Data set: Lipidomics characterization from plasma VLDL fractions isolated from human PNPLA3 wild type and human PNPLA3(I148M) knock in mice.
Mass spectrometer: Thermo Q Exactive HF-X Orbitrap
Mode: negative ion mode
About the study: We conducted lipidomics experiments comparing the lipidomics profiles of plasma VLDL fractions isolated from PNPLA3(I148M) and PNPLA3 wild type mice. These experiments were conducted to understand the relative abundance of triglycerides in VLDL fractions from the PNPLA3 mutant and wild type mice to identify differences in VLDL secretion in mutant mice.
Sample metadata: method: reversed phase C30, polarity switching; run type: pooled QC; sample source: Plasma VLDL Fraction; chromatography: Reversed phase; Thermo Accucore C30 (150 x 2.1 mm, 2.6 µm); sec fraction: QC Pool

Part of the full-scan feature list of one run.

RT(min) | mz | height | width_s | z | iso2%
17.18 | 201.113 | 2.4e4 | 39 | - | -
17.20 | 657.475 | 2.7e4 | 8 | - | -
17.20 | 612.565 | 2.7e4 | 22 | - | -
17.20 | 600.853 | 2.4e4 | 8 | - | -
17.21 | 685.507 | 2.5e4 | 22 | - | -
17.21 | 637.596 | 2.3e4 | 9 | - | -
17.21 | 309.171 | 2.1e4 | 7 | - | -
17.22 | 561.503 | 5.0e4 | 108 | - | -
17.22 | 371.066 | 2.8e4 | 23 | - | -
17.22 | 589.469 | 2.6e4 | 8 | - | -
17.22 | 462.323 | 2.4e4 | 5 | - | -
17.22 | 649.514 | 2.4e4 | 7 | - | -
17.22 | 264.935 | 2.1e4 | 4 | - | -
17.22 | 537.867 | 2.9e4 | 15 | - | -
17.23 | 593.494 | 2.9e4 | 145 | - | -
17.23 | 586.913 | 2.7e4 | 3 | - | -
17.23 | 764.608 | 2.3e4 | 5 | - | -
17.23 | 621.527 | 2.1e4 | 7 | - | -
17.23 | 626.581 | 2.1e4 | 7 | - | -
17.23 | 705.426 | 2.1e4 | 15 | - | -
17.23 | 771.563 | 2.0e4 | 6 | - | -
17.24 | 473.939 | 2.6e4 | 38 | - | -
17.24 | 569.460 | 2.2e4 | 19 | - | -
17.24 | 537.432 | 2.2e4 | 27 | - | -
17.25 | 574.495 | 4.5e4 | 17 | - | -
17.25 | 483.424 | 2.4e4 | 18 | - | -
17.25 | 488.861 | 2.3e4 | 15 | - | -
17.25 | 486.423 | 3.1e4 | 78 | - | -
17.25 | 807.476 | 2.7e4 | 8 | - | -
17.25 | 217.072 | 2.6e4 | 21 | - | -
17.25 | 759.527 | 2.4e4 | 14 | - | -
17.26 | 639.594 | 2.7e4 | 20 | - | -
17.26 | 694.501 | 2.6e4 | 26 | - | -
17.26 | 690.571 | 2.3e4 | 9 | - | -
17.26 | 581.458 | 2.0e4 | 10 | - | -
17.27 | 384.357 | 2.3e4 | 11 | - | -
17.28 | 489.278 | 5.5e4 | 127 | - | -
17.28 | 721.530 | 2.2e4 | 15 | - | -
17.28 | 617.564 | 2.1e4 | 15 | - | -
17.29 | 617.522 | 4.0e4 | 128 | - | -
17.29 | 514.455 | 3.4e4 | 109 | - | -
17.29 | 527.451 | 3.1e4 | 19 | - | -
17.29 | 426.930 | 2.4e4 | 44 | - | -
17.29 | 533.435 | 2.3e4 | 7 | - | -
17.29 | 327.291 | 2.3e4 | 3 | - | -
17.29 | 713.538 | 2.1e4 | 13 | - | -
17.29 | 447.064 | 2.1e4 | 24 | - | -
17.29 | 567.499 | 2.1e4 | 16 | - | -
17.29 | 607.489 | 5.8e4 | 135 | - | -
17.29 | 663.550 | 2.6e4 | 21 | - | -
17.29 | 927.679 | 2.5e4 | 21 | - | -
17.30 | 613.542 | 2.9e4 | 14 | - | -
17.30 | 617.499 | 2.2e4 | 3 | - | -
17.31 | 731.496 | 3.4e4 | 18 | - | -
17.31 | 633.498 | 2.8e4 | 12 | - | -
17.31 | 734.459 | 2.8e4 | 37 | - | -
17.32 | 537.432 | 2.5e4 | 6 | - | -
17.32 | 519.893 | 2.2e4 | 3 | - | -
17.32 | 539.486 | 2.1e4 | 4 | - | -
17.32 | 657.475 | 2.1e4 | 6 | - | -
17.33 | 214.554 | 2.5e4 | 8 | - | -
17.33 | 660.439 | 2.3e4 | 5 | - | -
17.33 | 626.581 | 2.1e4 | 4 | - | -
17.35 | 565.462 | 4.1e4 | 133 | - | -
17.35 | 630.558 | 2.9e4 | 28 | - | -
17.35 | 544.851 | 2.6e4 | 16 | - | -
17.35 | 462.323 | 2.4e4 | 11 | - | -
17.35 | 580.462 | 2.4e4 | 12 | - | -
17.36 | 658.590 | 2.4e4 | 6 | - | -
17.36 | 588.524 | 2.3e4 | 43 | - | -
17.36 | 529.429 | 2.2e4 | 11 | - | -
17.36 | 807.475 | 2.1e4 | 3 | - | -
17.36 | 451.416 | 2.0e4 | 8 | - | -
17.37 | 441.423 | 2.4e4 | 6 | - | -
17.38 | 556.483 | 3.9e4 | 53 | - | -
17.39 | 586.913 | 2.1e4 | 7 | - | -
17.40 | 611.541 | 4.3e4 | 19 | - | -
17.40 | 285.065 | 2.6e4 | 15 | - | -
17.40 | 498.970 | 2.3e4 | 52 | - | -
17.41 | 593.452 | 4.4e4 | 63 | - | -
17.41 | 702.812 | 2.4e4 | 27 | - | -
17.41 | 588.475 | 2.1e4 | 12 | - | -
17.42 | 240.871 | 2.5e4 | 21 | - | -
17.42 | 528.813 | 2.4e4 | 34 | - | -
17.43 | 558.868 | 2.6e4 | 36 | - | -
17.43 | 539.486 | 2.3e4 | 5 | - | -
17.43 | 840.622 | 2.3e4 | 9 | - | -
17.44 | 507.479 | 2.6e4 | 30 | - | -
17.44 | 553.522 | 2.0e4 | 14 | - | -
17.45 | 991.903 | 2.5e4 | 15 | - | -
17.47 | 299.919 | 2.0e4 | 4 | - | -
17.47 | 721.586 | 2.0e4 | 9 | - | -
17.49 | 680.620 | 3.8e4 | 15 | - | -
17.50 | 861.698 | 3.4e4 | 24 | - | -
17.50 | 529.447 | 2.7e4 | 42 | - | -
17.50 | 201.113 | 2.2e4 | 20 | - | -
17.50 | 541.465 | 2.0e4 | 4 | - | -
17.50 | 585.511 | 2.3e4 | 8 | - | -
17.51 | 616.558 | 2.3e4 | 8 | - | -
17.52 | 497.458 | 5.0e4 | 155 | - | -
17.52 | 828.623 | 2.4e4 | 24 | - | -
17.54 | 623.599 | 2.7e4 | 19 | - | -
17.54 | 309.171 | 2.3e4 | 20 | - | -
17.54 | 524.819 | 2.0e4 | 11 | - | -
17.55 | 302.985 | 2.4e4 | 14 | - | -
17.55 | 670.849 | 2.2e4 | 7 | - | -
17.56 | 568.540 | 2.1e4 | 24 | - | -
17.57 | 716.617 | 2.6e4 | 11 | - | -
17.57 | 300.912 | 2.3e4 | 2 | - | -
17.57 | 602.851 | 2.3e4 | 6 | - | -
17.57 | 557.479 | 2.1e4 | 6 | - | -
17.57 | 545.506 | 2.0e4 | 6 | - | -
17.58 | 438.975 | 2.6e4 | 46 | - | -
17.58 | 399.960 | 2.2e4 | 11 | - | -
17.58 | 633.545 | 2.2e4 | 5 | - | -
17.59 | 704.577 | 2.6e4 | 8 | - | -
17.59 | 610.568 | 2.3e4 | 19 | - | -
17.59 | 537.432 | 2.3e4 | 9 | - | -
17.59 | 605.588 | 2.1e4 | 8 | - | -
17.60 | 605.513 | 3.6e4 | 79 | - | -
17.60 | 643.534 | 3.0e4 | 180 | - | -
17.60 | 612.565 | 2.7e4 | 5 | - | -
17.60 | 551.883 | 2.4e4 | 42 | - | -
17.60 | 617.563 | 2.3e4 | 16 | - | -
17.60 | 529.429 | 2.3e4 | 5 | - | -
17.60 | 588.523 | 2.2e4 | 14 | - | -
17.60 | 762.490 | 2.2e4 | 11 | - | -
17.61 | 665.467 | 6.0e4 | 77 | - | -
17.61 | 634.509 | 4.9e4 | 44 | - | -
17.61 | 840.622 | 3.0e4 | 82 | - | -
17.61 | 561.465 | 3.0e4 | 57 | - | -
17.61 | 703.465 | 2.8e4 | 42 | - | -
17.61 | 496.973 | 2.5e4 | 35 | - | -
17.61 | 501.415 | 2.3e4 | 11 | - | -
17.61 | 538.837 | 2.2e4 | 35 | - | -
17.61 | 283.264 | 2.4e4 | 122 | - | -
17.61 | 612.546 | 2.0e4 | 5 | - | -
17.62 | 549.526 | 4.3e4 | 112 | - | -
17.62 | 637.477 | 2.6e4 | 37 | - | -
17.63 | 309.977 | 2.9e4 | 241 | - | -
17.63 | 759.527 | 2.7e4 | 29 | - | -
17.63 | 527.452 | 2.6e4 | 5 | - | -
17.63 | 710.489 | 2.2e4 | 8 | - | -
17.64 | 639.594 | 3.5e4 | 26 | - | -
17.64 | 608.493 | 2.2e4 | 17 | - | -
17.64 | 420.939 | 2.0e4 | 26 | - | -
17.65 | 271.013 | 3.1e4 | 296 | - | -
17.65 | 671.565 | 2.4e4 | 7 | - | -
17.65 | 586.914 | 2.2e4 | 3 | - | -
17.65 | 447.064 | 2.2e4 | 20 | - | -
17.65 | 580.462 | 2.1e4 | 2 | - | -
17.65 | 711.633 | 2.1e4 | 4 | - | -
17.66 | 327.291 | 2.3e4 | 28 | - | -
17.66 | 685.506 | 2.3e4 | 9 | - | -
17.66 | 690.571 | 2.1e4 | 5 | - | -
17.66 | 493.388 | 2.1e4 | 9 | - | -
17.67 | 427.379 | 2.5e4 | 42 | - | -
17.67 | 436.951 | 2.3e4 | 27 | - | -
17.68 | 597.511 | 3.4e4 | 122 | - | -
17.68 | 431.030 | 2.7e4 | 26 | - | -
17.68 | 544.851 | 2.2e4 | 6 | - | -
17.68 | 617.499 | 3.2e4 | 15 | - | -
17.68 | 658.589 | 2.8e4 | 22 | - | -
17.68 | 613.542 | 2.6e4 | 24 | - | -
17.68 | 479.447 | 2.5e4 | 4 | - | -
17.68 | 541.465 | 2.2e4 | 3 | - | -
17.68 | 537.867 | 2.1e4 | 16 | - | -
17.69 | 302.599 | 2.4e4 | 12 | - | -
17.69 | 539.468 | 2.4e4 | 4 | - | -
17.69 | 713.650 | 2.2e4 | 2 | - | -
17.69 | 510.865 | 2.1e4 | 18 | - | -
17.69 | 675.434 | 2.1e4 | 7 | - | -
17.69 | 338.198 | 2.0e4 | 5 | - | -
17.70 | 249.044 | 3.7e4 | 15 | - | -
17.70 | 226.007 | 3.1e4 | 49 | - | -
17.70 | 217.072 | 2.5e4 | 20 | - | -
17.70 | 657.475 | 2.1e4 | 6 | - | -
17.71 | 248.903 | 4.0e4 | 6 | - | -
17.71 | 716.503 | 3.1e4 | 22 | - | -
17.71 | 486.423 | 3.0e4 | 24 | - | -
17.71 | 269.151 | 2.1e4 | 6 | - | -
17.72 | 248.988 | 4.4e4 | 8 | - | -
17.72 | 576.816 | 2.8e4 | 12 | - | -
17.72 | 704.577 | 2.5e4 | 2 | - | -
17.72 | 529.471 | 2.2e4 | 7 | - | -
17.72 | 446.999 | 2.1e4 | 13 | - | -
17.72 | 666.470 | 3.7e4 | 45 | - | -
17.72 | 557.480 | 2.4e4 | 15 | - | -
17.73 | 224.028 | 3.4e4 | 17 | - | -
17.73 | 300.026 | 2.8e4 | 11 | - | -
17.73 | 701.615 | 2.7e4 | 8 | - | -
17.73 | 605.588 | 2.4e4 | 6 | - | -
17.73 | 451.416 | 2.2e4 | 15 | - | -
17.73 | 664.499 | 2.2e4 | 9 | - | -
17.74 | 249.970 | 5.3e4 | 10 | - | -
17.74 | 345.032 | 4.2e4 | 88 | - | -
17.74 | 248.899 | 3.6e4 | 17 | - | -
17.74 | 303.887 | 3.0e4 | 32 | - | -
17.74 | 563.541 | 2.8e4 | 122 | - | -
17.74 | 779.445 | 2.5e4 | 9 | - | -
